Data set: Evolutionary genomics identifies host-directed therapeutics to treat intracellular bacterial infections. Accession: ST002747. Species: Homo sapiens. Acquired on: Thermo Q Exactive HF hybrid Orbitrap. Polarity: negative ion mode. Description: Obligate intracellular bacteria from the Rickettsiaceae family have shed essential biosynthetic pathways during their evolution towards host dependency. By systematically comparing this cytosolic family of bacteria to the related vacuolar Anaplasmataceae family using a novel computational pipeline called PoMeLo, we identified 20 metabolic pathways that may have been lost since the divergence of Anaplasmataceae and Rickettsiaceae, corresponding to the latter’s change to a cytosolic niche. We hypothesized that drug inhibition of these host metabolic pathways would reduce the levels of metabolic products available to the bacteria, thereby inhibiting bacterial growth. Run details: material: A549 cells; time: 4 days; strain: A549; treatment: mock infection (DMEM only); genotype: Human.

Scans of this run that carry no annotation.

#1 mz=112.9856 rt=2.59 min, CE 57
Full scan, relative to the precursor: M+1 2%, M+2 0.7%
112.986:3 68.996:100

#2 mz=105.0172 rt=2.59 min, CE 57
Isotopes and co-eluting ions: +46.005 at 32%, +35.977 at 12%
86.385:96 67.447:100 50.679:91

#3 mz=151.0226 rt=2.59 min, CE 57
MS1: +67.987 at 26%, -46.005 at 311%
131.013:100 130.994:25 124.007:24 105.017:44

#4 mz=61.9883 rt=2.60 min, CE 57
61.988:100

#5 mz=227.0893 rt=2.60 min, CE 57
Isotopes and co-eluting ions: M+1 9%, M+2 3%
227.088:57 183.082:100 165.072:88 162.999:52 142.992:64 139.093:20 126.002:30 92.996:75 57.976:12

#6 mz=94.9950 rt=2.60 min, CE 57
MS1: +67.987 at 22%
94.995:100 76.970:16 64.836:9 58.501:9 56.914:9

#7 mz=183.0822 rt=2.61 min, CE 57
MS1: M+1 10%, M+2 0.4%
183.082:100 139.092:100 136.071:2

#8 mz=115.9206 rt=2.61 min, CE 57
115.921:100 99.926:70 66.003:3 57.177:3 54.228:3 51.872:3

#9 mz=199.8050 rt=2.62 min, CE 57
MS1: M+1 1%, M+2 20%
199.805:100 164.836:78 162.839:88 154.068:5 58.977:8

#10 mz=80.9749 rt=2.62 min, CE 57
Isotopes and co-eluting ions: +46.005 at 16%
69.036:100

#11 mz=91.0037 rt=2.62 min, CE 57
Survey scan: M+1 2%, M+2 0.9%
82.849:100 76.301:94 60.532:88 60.323:97 56.311:99

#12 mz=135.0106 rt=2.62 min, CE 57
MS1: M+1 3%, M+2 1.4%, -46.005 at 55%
95.116:57 80.965:100

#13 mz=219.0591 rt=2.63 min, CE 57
198.983:23 183.083:100 125.153:18 92.996:18 69.040:18 59.951:19

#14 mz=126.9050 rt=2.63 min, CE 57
126.905:100 98.954:1 82.946:3

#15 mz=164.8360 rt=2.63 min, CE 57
164.836:100 154.706:3 153.378:3 89.614:3 73.175:3 56.137:3 55.948:3

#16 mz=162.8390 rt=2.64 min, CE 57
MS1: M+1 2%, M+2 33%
162.839:100 142.992:2 118.993:9 104.927:1 100.038:1 92.996:6 51.075:1

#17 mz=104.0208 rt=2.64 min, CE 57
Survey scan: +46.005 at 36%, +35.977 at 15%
93.151:91 68.493:95 58.787:100 58.217:82

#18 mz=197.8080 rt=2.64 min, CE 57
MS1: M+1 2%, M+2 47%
197.808:77 162.839:100 160.842:39

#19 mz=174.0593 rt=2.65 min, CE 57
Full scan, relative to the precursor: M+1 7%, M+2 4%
174.059:100 169.024:11 165.988:11 116.929:18 115.920:21 99.926:25

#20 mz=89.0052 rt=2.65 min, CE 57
62.253:82 58.039:82 53.398:100

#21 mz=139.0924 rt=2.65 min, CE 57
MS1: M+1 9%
139.093:100 126.907:32 111.952:34 104.922:34

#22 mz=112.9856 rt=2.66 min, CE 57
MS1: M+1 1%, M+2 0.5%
112.986:4 68.996:100

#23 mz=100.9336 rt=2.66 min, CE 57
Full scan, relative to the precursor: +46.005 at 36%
100.934:100 87.031:23 56.908:21

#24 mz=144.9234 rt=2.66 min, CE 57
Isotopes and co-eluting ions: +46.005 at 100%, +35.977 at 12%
128.755:10 115.921:100 101.189:10 99.926:19 80.995:26 77.455:10 53.820:8

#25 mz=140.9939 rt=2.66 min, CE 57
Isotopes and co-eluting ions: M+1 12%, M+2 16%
138.512:100 134.769:100 106.149:97 51.787:97

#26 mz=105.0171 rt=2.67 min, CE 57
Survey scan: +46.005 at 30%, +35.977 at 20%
50.191:100

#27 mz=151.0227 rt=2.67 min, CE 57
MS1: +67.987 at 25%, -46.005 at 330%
131.014:100 120.258:18 109.156:20 107.626:20 105.017:39 84.062:24 62.634:18 55.108:17

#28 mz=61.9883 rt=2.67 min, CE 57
61.988:100

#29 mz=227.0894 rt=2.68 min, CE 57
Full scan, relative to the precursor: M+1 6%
227.089:87 185.851:16 183.082:77 165.071:100 162.999:54 142.993:84 139.092:22 126.002:65 92.996:92

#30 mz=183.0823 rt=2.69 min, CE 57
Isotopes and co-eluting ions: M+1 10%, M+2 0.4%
183.082:100 139.092:92 136.071:2

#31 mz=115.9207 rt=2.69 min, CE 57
115.921:100 99.926:66 61.730:3 51.292:4

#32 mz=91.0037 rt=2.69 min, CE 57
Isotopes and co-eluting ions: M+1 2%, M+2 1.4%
75.811:99 68.668:100 59.798:93 51.455:98

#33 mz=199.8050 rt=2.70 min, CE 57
199.805:100 166.068:2 164.836:77 162.839:88 154.068:6 81.034:2 58.977:8

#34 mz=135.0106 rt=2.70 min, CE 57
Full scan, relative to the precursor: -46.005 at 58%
130.880:41 99.926:50 80.965:100

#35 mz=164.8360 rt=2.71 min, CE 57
164.836:100 121.081:3 116.995:2

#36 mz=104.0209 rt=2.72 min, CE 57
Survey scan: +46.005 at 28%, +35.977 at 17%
101.101:80 96.780:100 96.584:90 51.798:83

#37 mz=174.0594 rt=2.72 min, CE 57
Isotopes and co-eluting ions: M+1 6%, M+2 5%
174.060:100 116.929:16 99.926:41 84.912:13 63.962:15

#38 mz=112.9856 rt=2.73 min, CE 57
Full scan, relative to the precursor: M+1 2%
112.986:4 68.996:100

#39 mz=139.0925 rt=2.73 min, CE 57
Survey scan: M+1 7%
139.092:100 121.851:24 116.023:29 106.072:23

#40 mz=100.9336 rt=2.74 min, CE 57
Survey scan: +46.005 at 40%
100.933:100 89.083:22 85.033:19
